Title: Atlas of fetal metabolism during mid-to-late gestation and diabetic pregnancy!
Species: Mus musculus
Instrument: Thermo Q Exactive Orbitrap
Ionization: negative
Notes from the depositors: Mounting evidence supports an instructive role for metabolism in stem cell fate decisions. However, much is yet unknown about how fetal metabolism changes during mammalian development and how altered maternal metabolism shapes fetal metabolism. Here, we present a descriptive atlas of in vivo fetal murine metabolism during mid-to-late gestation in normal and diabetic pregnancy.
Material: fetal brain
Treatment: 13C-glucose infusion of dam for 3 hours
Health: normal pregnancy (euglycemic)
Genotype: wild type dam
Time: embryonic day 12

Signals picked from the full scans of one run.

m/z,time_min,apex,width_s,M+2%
81.9513,7.16,6.2e4,22,-
272.0438,7.16,4.9e4,25,-
128.0007,7.16,3.7e4,16,-
299.1001,7.16,3.3e4,22,-
181.9967,7.16,3.2e4,22,-
272.0069,7.16,2.9e4,37,-
86.0232,7.16,1.9e4,29,-
248.9758,7.21,1.7e5,28,-
88.0606,7.21,8.8e4,28,-
182.9554,7.21,8.6e4,140,-
88.0289,7.21,8.2e4,12,-
88.0467,7.21,6.8e4,15,-
334.0436,7.21,5.6e4,37,-
253.0125,7.21,5.3e4,16,-
404.1118,7.21,5.2e4,25,-
73.5670,7.21,4.2e4,25,-
278.9974,7.26,1.9e5,28,-
142.9969,7.26,1.7e5,34,-
755.1329,7.26,1.3e5,25,-
880.1478,7.26,1.2e5,18,-
315.0491,7.26,1.1e5,25,-
88.0300,7.26,1.1e5,25,-
387.1637,7.26,9.4e4,15,-
182.9378,7.26,9.3e4,31,-
299.0314,7.26,9.1e4,25,-
380.0900,7.26,7.6e4,15,-
174.9913,7.26,7.2e4,12,-
212.9972,7.26,5.6e4,15,-
262.0558,7.26,5.2e4,25,-
912.1277,7.26,5.1e4,28,-
341.0712,7.26,3.6e4,37,-
185.0554,7.26,2.8e4,34,-
278.2477,7.26,2.8e4,18,-
190.0345,7.31,2.1e5,28,-
238.0193,7.31,1.5e5,25,-
99.0072,7.31,1.5e5,28,-
88.0478,7.31,1.4e5,18,-
471.0683,7.31,1.3e5,25,-
255.0759,7.31,1.2e5,18,-
112.9863,7.31,1.1e5,18,-
277.0577,7.31,9.7e4,25,-
145.0490,7.31,9.5e4,21,-
175.0082,7.31,9.4e4,25,-
88.0417,7.31,9.1e4,15,-
175.0398,7.31,8.8e4,22,-
88.0167,7.31,8.5e4,21,-
145.0655,7.31,8.3e4,15,-
123.9837,7.31,7.9e4,31,-
278.0011,7.31,6.2e4,25,-
423.0937,7.31,5.7e4,18,-
353.0950,7.31,4.5e4,18,-
125.0125,7.31,4.2e4,21,-
632.1146,7.31,4.1e4,21,-
309.1081,7.31,3.8e4,22,-
757.1290,7.31,3.1e4,15,-
404.0116,7.31,3.1e4,18,-
196.0597,7.31,2.7e4,21,-
145.0421,7.36,1.7e5,15,-
511.1588,7.36,1.6e5,22,-
365.0347,7.36,1.5e5,25,-
636.1730,7.36,1.2e5,18,-
378.0710,7.36,1.1e5,25,-
145.0539,7.36,1.1e5,12,-
349.0402,7.36,1.0e5,22,-
236.0037,7.36,9.7e4,31,-
152.0425,7.36,9.5e4,22,-
386.1452,7.36,8.9e4,18,-
130.0442,7.36,8.6e4,18,-
261.1308,7.36,8.5e4,15,-
131.0575,7.36,7.1e4,18,-
886.2019,7.36,6.4e4,18,-
413.1548,7.36,6.2e4,25,-
130.0996,7.36,5.8e4,22,-
366.0661,7.36,5.1e4,18,-
113.0228,7.36,5.0e4,46,-
122.0312,7.36,4.4e4,36,-
329.1229,7.36,4.3e4,72,-
429.1501,7.36,3.2e4,18,-
137.0260,7.36,2.8e4,15,-
143.0698,7.36,2.8e4,96,-
383.0452,7.41,1.7e5,34,-
387.0767,7.41,1.6e5,25,-
667.1164,7.41,1.6e5,25,-
175.0298,7.41,1.6e5,34,-
125.0163,7.41,1.4e5,25,-
319.0771,7.41,1.3e5,22,-
76.9685,7.41,1.3e5,303,-
121.0392,7.41,1.2e5,28,-
146.0574,7.41,1.2e5,28,-
228.0800,7.41,1.1e5,22,-
73.5678,7.41,1.1e5,22,-
149.0737,7.41,1.1e5,16,-
793.1690,7.41,9.1e4,18,-
241.0106,7.41,8.3e4,28,-
175.0358,7.41,7.1e4,25,-
761.1876,7.41,6.6e4,18,-
125.0339,7.41,6.3e4,22,-
174.9930,7.41,6.3e4,18,-
110.0068,7.41,5.3e4,19,-
808.1683,7.41,4.9e4,12,-
194.9758,7.41,4.5e4,59,-
341.1488,7.41,4.4e4,25,-
276.1301,7.41,4.2e4,15,-
175.0595,7.41,4.2e4,43,-
321.0451,7.41,3.8e4,25,-
150.0771,7.41,2.9e4,15,-
132.0418,7.41,2.7e4,12,-
94.9545,7.41,2.5e4,43,-
253.0558,7.41,2.5e4,15,-
113.0340,7.47,2.3e5,28,-
337.0877,7.47,1.7e5,25,15
174.9637,7.47,1.6e5,31,-
350.0477,7.47,1.5e5,25,-
253.0010,7.47,1.1e5,28,-
167.0422,7.47,9.8e4,24,-
341.0499,7.47,8.7e4,21,-
292.0576,7.47,8.6e4,22,-
323.0720,7.47,7.7e4,22,-
401.0555,7.47,4.9e4,24,-
305.0616,7.47,4.8e4,15,-
527.0859,7.47,4.2e4,12,-
95.0036,7.47,3.1e4,254,-
105.0541,7.47,3.0e4,43,-
73.6792,7.47,2.5e4,15,-
145.0405,7.52,1.5e5,16,-
145.1064,7.52,1.5e5,25,-
182.9350,7.52,1.2e5,68,-
279.0759,7.52,1.1e5,40,-
96.9758,7.52,9.7e4,72,-
356.9745,7.52,7.8e4,25,-
365.1341,7.52,7.1e4,24,-
80.9636,7.52,6.6e4,262,-
173.0440,7.52,5.7e4,61,-
399.0935,7.52,3.9e4,21,-
131.0281,7.52,3.7e4,16,-
652.0996,7.52,3.2e4,15,-
221.0757,7.57,2.2e5,21,19
471.1030,7.57,1.7e5,21,-
182.9877,7.57,1.1e5,46,-
433.0838,7.57,1.0e5,15,-
377.0003,7.57,7.7e4,18,-
188.1025,7.57,7.1e4,21,-
196.0273,7.57,6.5e4,27,-
174.0764,7.57,4.5e4,31,-
394.0978,7.57,3.9e4,15,-
556.1035,7.57,3.3e4,12,-
220.0723,7.62,1.7e5,25,-
219.0690,7.62,1.6e5,25,-
293.0415,7.62,1.5e5,18,-
324.0833,7.62,9.0e4,15,-
217.0817,7.62,7.6e4,24,-
321.1290,7.62,7.4e4,24,-
382.5489,7.62,6.1e4,18,-
306.0155,7.62,5.8e4,21,-
306.1313,7.62,5.6e4,24,-
453.0715,7.62,5.5e4,12,-
390.0790,7.62,4.4e4,12,-
305.9365,7.62,4.2e4,15,-
766.1049,7.62,3.8e4,12,-
313.0029,7.62,2.4e4,75,-
322.0767,7.67,2.1e5,15,-
271.0597,7.67,1.6e5,18,-
264.1080,7.67,1.6e5,21,-
119.0334,7.67,1.4e5,80,-
340.0780,7.67,1.3e5,18,-
182.9373,7.67,1.1e5,84,-
328.1267,7.67,8.5e4,15,-
328.0572,7.67,7.6e4,18,-
614.1550,7.67,7.4e4,12,-
273.0664,7.67,6.3e4,15,-
272.0880,7.67,6.0e4,21,-
324.0925,7.67,5.7e4,21,-
339.0619,7.67,4.3e4,24,-
276.1092,7.67,3.5e4,18,-
321.0647,7.67,3.3e4,15,-
295.0924,7.67,3.2e4,15,-
190.9893,7.67,1.8e4,12,-
151.0609,7.72,2.0e5,12,-
307.1135,7.72,1.7e5,24,-
444.1704,7.72,1.5e5,18,-
286.0592,7.72,1.4e5,27,-
183.0282,7.72,1.2e5,140,-
292.0792,7.72,9.8e4,24,-
182.9541,7.72,9.6e4,43,-
313.1272,7.72,8.0e4,24,-
292.0666,7.72,7.3e4,27,-
306.0937,7.72,6.7e4,15,-
454.1248,7.72,6.6e4,21,-
341.1075,7.72,6.5e4,27,-
317.0864,7.72,6.5e4,30,-
306.2186,7.72,5.9e4,24,-
291.0768,7.72,5.8e4,18,-
263.0083,7.72,5.6e4,24,-
193.0342,7.72,5.6e4,30,-
357.1324,7.72,5.4e4,21,-
106.0405,7.72,3.9e4,27,-
302.0982,7.72,3.9e4,18,-
192.0686,7.72,3.6e4,18,-
456.1315,7.72,3.3e4,15,-
94.9899,7.72,3.3e4,162,-
322.0677,7.72,3.2e4,21,-
74.0231,7.77,1.7e5,9,-
244.1606,7.77,1.3e5,24,-
146.0192,7.77,1.2e5,21,-
96.9571,7.77,1.2e5,24,-
295.1044,7.77,1.1e5,24,-
315.0797,7.77,9.6e4,27,-
637.1902,7.77,8.6e4,15,-
361.1001,7.77,7.7e4,18,-
301.1140,7.77,6.3e4,24,-
316.0829,7.77,5.4e4,27,-
287.0626,7.77,4.6e4,21,-
288.0656,7.77,4.1e4,21,-
170.0445,7.77,3.4e4,15,-
522.1274,7.77,3.3e4,15,-
144.0651,7.77,3.3e4,24,-
214.0135,7.77,2.0e4,15,-
148.0043,7.82,1.9e5,21,-
148.0461,7.82,1.7e5,12,-
96.9433,7.82,1.6e5,15,-
293.0981,7.82,1.6e5,24,-
148.0303,7.82,1.5e5,18,-
147.0015,7.82,1.5e5,18,-
148.0570,7.82,1.4e5,21,-
147.0536,7.82,1.0e5,18,-
282.0278,7.82,8.4e4,43,-
169.0295,7.82,7.5e4,27,-
218.0295,7.82,5.8e4,80,-
296.1079,7.82,5.4e4,21,-
148.0742,7.82,5.4e4,27,-
107.0438,7.82,4.8e4,21,-
96.9831,7.82,3.5e4,122,-
544.1653,7.82,3.0e4,12,-
498.1451,7.82,2.6e4,27,-
397.1130,7.87,2.2e5,18,-
96.9777,7.87,2.0e5,21,-
152.0006,7.87,2.0e5,24,-
244.0450,7.87,1.9e5,27,-
96.9646,7.87,1.3e5,18,-
476.1630,7.87,1.3e5,21,-
105.0645,7.87,1.1e5,21,-
478.1697,7.87,9.7e4,24,-
294.1010,7.87,8.8e4,24,-
337.1269,7.87,8.8e4,27,-
842.2939,7.87,8.5e4,15,-
242.0786,7.87,7.1e4,24,-
204.0501,7.87,7.0e4,24,-
96.9547,7.87,6.7e4,15,-
479.1729,7.87,6.4e4,18,-
844.3001,7.87,6.3e4,18,-
287.1000,7.87,6.2e4,18,-
244.0072,7.87,5.7e4,18,-
297.1112,7.87,5.3e4,15,-
266.0403,7.87,4.7e4,31,-
138.9787,7.87,4.7e4,15,-
182.1219,7.87,4.5e4,24,-
247.0923,7.87,4.2e4,31,-
250.0922,7.87,4.1e4,15,-
186.0244,7.87,3.2e4,12,-
173.0552,7.87,2.9e4,12,-
183.0543,7.87,2.9e4,21,-
156.0652,7.87,2.8e4,55,-
214.0812,7.87,2.3e4,15,-
102.0639,7.87,2.3e4,27,-
148.0023,7.92,1.8e5,18,-
659.2285,7.92,1.8e5,21,82
148.0576,7.92,1.8e5,15,-
98.9723,7.92,1.6e5,24,-
548.1887,7.92,1.5e5,15,-
174.0299,7.92,1.5e5,25,-
146.9994,7.92,1.4e5,18,-
226.0473,7.92,1.2e5,21,-
147.0543,7.92,1.2e5,15,-
245.0554,7.92,1.2e5,18,-
294.0502,7.92,1.1e5,18,-
180.9507,7.92,1.0e5,27,-
149.0481,7.92,1.0e5,27,-
512.1756,7.92,1.0e5,18,-
103.9974,7.92,9.4e4,423,-
170.0328,7.92,9.3e4,30,-
695.2417,7.92,9.1e4,18,41
154.0257,7.92,7.5e4,24,-
200.0551,7.92,6.6e4,21,-
193.0252,7.92,6.3e4,55,-
209.0683,7.92,6.3e4,15,-
349.1190,7.92,6.1e4,21,-
258.0375,7.92,5.2e4,12,-
167.0336,7.92,5.1e4,21,-
218.0343,7.92,3.7e4,18,-
202.0019,7.92,3.5e4,18,-
243.0740,7.92,3.4e4,18,-
224.0817,7.92,2.5e4,81,-
147.0602,7.92,2.4e4,33,-
96.9573,7.97,2.2e5,18,-
244.0149,7.97,2.1e5,33,-
244.0971,7.97,1.7e5,21,-
132.0103,7.97,1.6e5,18,-
146.0332,7.97,1.4e5,27,-
351.0924,7.97,9.6e4,27,-
174.0247,7.97,9.2e4,25,-
146.0533,7.97,8.6e4,27,-
174.0065,7.97,6.3e4,22,-
244.1100,7.97,5.6e4,24,-
182.0297,7.97,5.6e4,21,-
96.9613,7.97,5.3e4,15,-
534.1576,7.97,5.0e4,15,-
148.0398,7.97,4.6e4,21,-
318.0897,7.97,4.3e4,18,-
408.1290,7.97,3.1e4,12,-
148.0626,7.97,3.0e4,24,-
267.0729,7.97,2.9e4,31,-
423.0284,7.97,2.8e4,18,-
257.0899,7.97,2.8e4,12,-
353.0990,7.97,2.7e4,24,-
118.9500,7.97,2.4e4,21,-
132.0684,8.02,1.7e5,25,-
174.0454,8.02,1.7e5,21,-
343.1260,8.02,1.4e5,18,-
132.0332,8.02,1.3e5,15,-
174.0548,8.02,7.9e4,19,-
343.0896,8.02,6.6e4,15,-
174.0520,8.02,6.2e4,15,-
283.1039,8.02,5.4e4,21,-
382.0990,8.02,4.3e4,15,-
136.0398,8.02,4.2e4,22,-
90.0455,8.02,4.0e4,25,-
350.0714,8.02,4.0e4,21,-
462.1477,8.02,3.1e4,15,-
213.0768,8.02,2.3e4,25,-
249.1487,8.02,2.3e4,37,-
334.1243,8.07,1.9e5,19,-
175.0364,8.07,1.7e5,25,-
357.1054,8.07,7.1e4,19,-
162.9564,8.07,6.1e4,781,-
213.0156,8.07,4.7e4,21,-
133.0724,8.07,4.5e4,22,-
645.2125,8.07,4.3e4,13,-
173.0917,8.07,4.2e4,16,-
134.0767,8.07,4.1e4,16,-
279.0822,8.07,2.8e4,15,-
131.0811,8.12,1.2e5,16,-
142.0494,8.12,8.9e4,31,-
301.0641,8.12,8.2e4,19,-
177.0393,8.12,5.9e4,37,-
247.0384,8.12,5.8e4,25,-
296.0811,8.12,3.9e4,19,-
647.2192,8.12,3.9e4,13,-
321.0860,8.12,3.5e4,22,-
302.0675,8.12,3.4e4,13,-
184.9343,8.12,2.9e4,22,-
117.0532,8.12,2.5e4,38,-
131.9879,8.17,2.2e5,19,-
287.0488,8.17,1.0e5,12,-
154.0107,8.17,1.0e5,19,-
131.0334,8.17,1.0e5,28,-
397.1283,8.17,9.4e4,22,-
182.9546,8.17,8.8e4,31,-
283.0970,8.17,7.5e4,25,-
190.9471,8.17,6.8e4,41,-
148.0428,8.17,6.6e4,46,-
392.0950,8.17,6.4e4,19,-
374.0844,8.17,6.3e4,19,-
181.0131,8.17,6.1e4,25,-
303.0708,8.17,5.4e4,19,-
337.0770,8.17,5.1e4,12,-
243.0976,8.17,5.1e4,22,-
146.9805,8.17,5.1e4,38,-
278.0507,8.17,4.9e4,68,-
236.0764,8.17,4.0e4,19,-
184.8930,8.17,3.4e4,93,-
128.9786,8.17,3.2e4,38,-
156.0174,8.17,2.9e4,12,-
367.0501,8.17,2.5e4,31,-
100.0388,8.17,2.2e4,57,-
237.0904,8.17,1.8e4,28,-
159.0283,8.23,1.7e5,28,-
182.9897,8.23,1.0e5,34,-
132.0139,8.23,8.8e4,16,-
304.0431,8.23,8.5e4,16,-
162.0393,8.23,7.3e4,22,-
304.0599,8.23,5.2e4,25,-
306.0497,8.23,3.1e4,12,-
184.9512,8.23,3.0e4,48,-
324.0561,8.23,3.0e4,22,-
384.0768,8.28,2.0e5,19,10
99.0072,8.28,1.8e5,41,-
280.1027,8.28,1.3e5,19,-
76.9685,8.28,1.1e5,411,-
558.0619,8.28,1.0e5,19,-
83.0123,8.28,8.8e4,38,-
130.9971,8.28,6.4e4,31,-
149.0324,8.28,5.4e4,28,-
260.0223,8.28,5.3e4,22,-
208.0452,8.28,4.8e4,31,-
209.1092,8.28,4.6e4,19,-
365.0488,8.28,3.9e4,22,-
162.0216,8.28,3.7e4,22,-
208.9966,8.28,3.3e4,22,-
208.9509,8.28,2.9e4,16,-
206.0116,8.28,2.8e4,16,-
